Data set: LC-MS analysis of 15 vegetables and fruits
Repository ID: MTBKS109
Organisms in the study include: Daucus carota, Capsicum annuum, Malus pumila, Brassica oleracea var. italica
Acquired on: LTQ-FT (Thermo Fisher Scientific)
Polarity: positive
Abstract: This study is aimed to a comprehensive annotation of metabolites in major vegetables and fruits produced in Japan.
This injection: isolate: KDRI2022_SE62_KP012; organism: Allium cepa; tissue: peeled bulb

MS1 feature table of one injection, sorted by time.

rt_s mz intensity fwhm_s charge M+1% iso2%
3267 943.546 1.6e4 13 1 62 -
3267 388.020 1.3e4 31 - - -
3267 516.083 1.2e4 22 - - -
3267 219.075 6.2e3 58 - - -
3267 501.052 4.6e3 15 - - -
3267 268.064 3.8e3 80 - - -
3271 579.169 3.1e4 26 - - -
3271 1120.614 7.3e3 31 - - -
3271 270.097 3.6e3 123 - - -
3274 566.161 4.1e3 39 - - -
3274 480.124 2.9e3 18 - - -
3278 488.101 3.0e4 16 - - -
3278 300.021 1.9e4 23 - - -
3278 272.090 3.4e3 31 - - -
3282 266.232 3.2e3 24 - - -
3294 846.063 6.3e3 48 - - -
3294 789.090 3.7e3 30 - - -
3294 480.118 3.1e3 40 - - -
3298 279.158 3.9e3 19 - - -
3301 196.017 8.6e3 182 - - -
3304 284.128 1.3e4 20 - - -
3304 186.076 2.9e3 42 - - -
3313 503.184 2.5e4 21 - - -
3317 499.058 1.0e4 18 - - -
3317 199.988 4.3e3 152 - - -
3317 612.061 4.1e3 25 - - -
3322 964.825 1.0e4 62 - - -
3326 920.546 2.3e4 20 - - -
3326 343.164 1.0e4 15 - - -
3326 355.229 5.2e3 35 - - -
3329 371.223 5.0e3 38 - - -
3335 938.212 1.8e4 13 3 123 -
3335 751.777 6.6e3 65 - - -
3335 590.061 5.7e3 21 - - -
3339 615.793 8.7e3 122 - - -
3339 576.046 6.3e3 31 - - -
3339 664.092 4.3e3 20 - - -
3342 203.055 2.1e4 25 - - -
3342 612.644 1.7e4 277 - - -
3342 221.066 1.3e4 25 - - -
3342 689.205 7.0e3 15 - - -
3342 601.070 4.3e3 21 - - -
3342 747.884 3.3e3 17 - - -
3346 243.048 8.7e3 21 - - -
3346 967.431 7.5e3 42 - - -
3346 274.091 3.5e3 59 - - -
3350 585.122 2.1e4 24 - - -
3350 533.194 1.2e4 16 - - -
3350 962.240 1.0e4 50 - - -
3354 224.011 7.9e3 331 - - -
3354 846.061 5.7e3 21 - - -
3358 1243.088 4.1e4 14 1 46 -
3358 1243.429 3.8e4 12 - - -
3358 932.819 3.4e4 12 - - -
3358 1243.759 3.2e4 12 - - -
3358 932.316 1.6e4 12 1 80 -
3360 932.564 2.8e4 18 2 116 -
3363 606.055 3.6e4 43 - - -
3366 590.216 2.6e4 18 - - -
3366 314.138 1.0e4 17 - - -
3366 550.029 9.0e3 36 - - -
3368 601.079 5.0e3 53 - - -
3368 268.063 2.8e3 35 - - -
3371 607.058 8.9e3 43 - - -
3371 627.152 7.7e3 88 - - -
3371 749.416 5.0e3 26 - - -
3376 518.056 1.7e4 17 - - -
3376 499.059 9.8e3 17 - - -
3376 266.233 3.7e3 64 - - -
3379 359.260 3.6e3 75 - - -
3386 531.029 6.1e3 29 - - -
3386 236.091 4.5e3 138 - - -
3386 381.079 3.2e3 37 - - -
3386 227.982 2.9e3 22 - - -
3388 551.212 4.8e4 18 1 27 -
3388 568.237 2.3e4 18 - - -
3388 674.485 1.1e4 15 - - -
3388 246.132 5.3e3 13 - - -
3388 255.105 3.9e3 241 - - -
3393 805.325 3.0e4 16 - - -
3393 1120.604 8.1e3 23 - - -
3393 1124.102 7.4e3 108 - - -
3397 550.082 2.9e4 16 - - -
3401 422.007 2.0e4 58 - - -
3401 620.227 1.3e4 16 - - -
3405 521.201 1.8e4 15 - - -
3405 847.068 6.9e3 91 - - -
3412 357.243 5.3e3 94 - - -
3416 166.086 3.2e4 21 - - -
3416 747.087 1.4e4 174 - - -
3416 959.679 8.4e3 49 - - -
3416 749.422 4.9e3 41 - - -
3416 272.094 4.3e3 38 - - -
3416 227.983 3.3e3 135 - - -
3421 675.748 2.1e4 306 - - -
3421 843.095 1.5e4 121 - - -
3421 964.826 1.2e4 80 - - -
3421 670.709 7.1e3 60 - - -
3421 371.225 4.3e3 72 - - -
3440 725.407 1.3e4 14 - - -
